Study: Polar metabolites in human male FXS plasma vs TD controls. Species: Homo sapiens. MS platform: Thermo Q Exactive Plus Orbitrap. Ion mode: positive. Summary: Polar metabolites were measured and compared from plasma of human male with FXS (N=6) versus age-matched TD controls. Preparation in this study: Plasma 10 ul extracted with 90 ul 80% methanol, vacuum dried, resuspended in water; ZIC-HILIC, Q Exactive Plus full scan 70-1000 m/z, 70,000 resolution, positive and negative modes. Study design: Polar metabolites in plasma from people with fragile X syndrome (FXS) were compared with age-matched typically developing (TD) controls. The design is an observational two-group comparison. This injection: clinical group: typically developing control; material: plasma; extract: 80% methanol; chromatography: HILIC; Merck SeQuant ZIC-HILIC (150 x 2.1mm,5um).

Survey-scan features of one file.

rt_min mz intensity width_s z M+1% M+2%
7.95 114.066 2.5e6 7 1 4 -
7.95 87.092 2.4e6 4 1 7 -
7.95 127.087 1.6e6 26 - - -
7.95 86.097 8.8e5 26 - - -
7.95 133.074 7.9e5 13 - - -
7.95 177.102 6.6e5 50 - - -
7.98 132.077 8.4e7 11 1 4 1
7.98 258.110 6.7e6 13 1 9 -
7.98 203.052 1.6e6 14 - - -
7.98 136.048 8.5e5 11 - - -
8.00 90.055 1.2e7 10 1 4 -
8.00 280.092 2.0e6 11 - - -
8.00 129.060 6.9e5 9 - - -
8.02 129.071 9.8e5 13 - - -
8.05 234.077 6.5e6 16 1 7 4
8.05 104.107 5.3e6 16 - - -
8.05 114.066 2.3e6 9 - - -
8.05 72.081 1.7e6 46 - - -
8.05 156.042 1.5e6 14 - - -
8.05 296.065 7.3e5 14 - - -
8.07 129.066 1.6e8 13 1 5 -
8.07 83.061 2.2e7 11 1 5 -
8.07 84.045 8.2e6 4 - - -
8.07 87.092 2.5e6 23 - - -
8.07 111.055 1.9e6 9 - - -
8.07 230.095 1.2e6 13 - - -
8.07 130.063 1.1e6 13 - - -
8.07 340.153 1.1e6 14 - - -
8.07 140.068 9.7e5 23 - - -
8.07 107.061 6.3e5 14 - - -
8.10 250.051 3.9e6 30 1 6 7
8.10 126.022 2.1e6 6 - - -
8.10 309.129 1.6e6 13 1 13 -
8.10 217.129 1.2e6 13 - - -
8.10 331.111 8.7e5 13 - - -
8.10 114.103 8.1e5 43 - - -
8.10 230.150 7.9e5 40 - - -
8.10 280.186 7.5e5 27 - - -
8.10 231.134 7.0e5 38 - - -
8.12 980.053 5.9e5 13 - - -
8.14 169.058 1.0e7 14 1 6 -
8.14 151.048 2.5e6 13 - - -
8.14 152.032 1.4e6 13 - - -
8.17 84.045 3.1e7 7 1 5 -
8.17 105.102 1.0e7 44 - - -
8.17 104.107 4.0e6 14 - - -
8.17 229.118 1.3e6 13 1 16 -
8.17 153.066 1.3e6 10 - - -
8.17 147.082 1.0e6 16 - - -
8.17 147.081 9.5e5 14 - - -
8.17 130.055 9.4e5 16 - - -
8.17 130.054 9.0e5 11 - - -
8.17 185.032 8.4e5 10 - - -
8.17 979.719 8.1e5 16 - - -
8.17 147.069 7.6e5 13 - - -
8.19 126.022 4.2e6 7 - - -
8.19 113.107 2.5e6 20 - - -
8.19 211.107 8.8e5 18 - - -
8.21 130.050 1.4e8 16 1 0 1
8.21 147.076 1.4e8 16 1 0 1
8.21 84.045 3.4e7 13 1 5 -
8.21 148.080 8.0e6 16 1 2 -
8.21 131.053 7.9e6 16 1 11 12
8.21 171.076 3.3e6 16 1 8 -
8.21 148.073 1.1e6 14 - - -
8.24 101.071 3.2e6 16 1 5 -
8.24 146.081 9.9e5 23 - - -
8.24 146.092 7.7e5 13 1 14 -
8.24 194.129 6.5e5 50 - - -
8.24 128.071 6.0e5 24 - - -
8.28 365.105 1.3e6 9 1 14 -
8.31 86.060 1.6e6 17 - - -
8.31 239.063 8.0e5 9 - - -
8.33 217.082 9.1e6 13 1 7 -
8.33 133.061 2.2e6 10 1 6 -
8.33 177.087 1.1e6 20 - - -
8.33 111.092 8.3e5 11 - - -
8.36 123.055 3.5e6 30 - - -
8.36 189.087 1.9e6 13 1 9 -
8.43 346.020 9.1e5 13 - - -
8.47 139.018 1.6e6 8 - - -
8.50 293.084 3.0e6 16 - - -
8.50 371.074 1.3e6 18 - - -
8.50 102.054 8.7e5 14 - - -
8.50 293.070 5.9e5 17 - - -
8.52 331.044 2.5e8 14 1 11 2
8.52 496.063 8.1e6 11 2 35 -
8.52 132.065 6.1e6 7 1 6 -
8.52 826.100 1.9e6 11 2 52 -
8.52 991.118 1.7e6 11 1 45 17
8.52 661.583 1.5e6 8 - - -
8.52 328.081 1.4e6 14 - - -
8.52 665.074 1.4e6 11 1 29 -
8.52 410.018 9.7e5 13 - - -
8.52 515.036 6.4e5 13 2 41 -
8.52 498.059 6.0e5 11 2 44 -
8.54 293.097 4.4e8 16 1 11 2
8.54 661.081 3.4e7 11 1 23 5
8.54 372.071 1.6e7 14 1 15 2
8.54 349.055 5.7e6 14 1 10 -
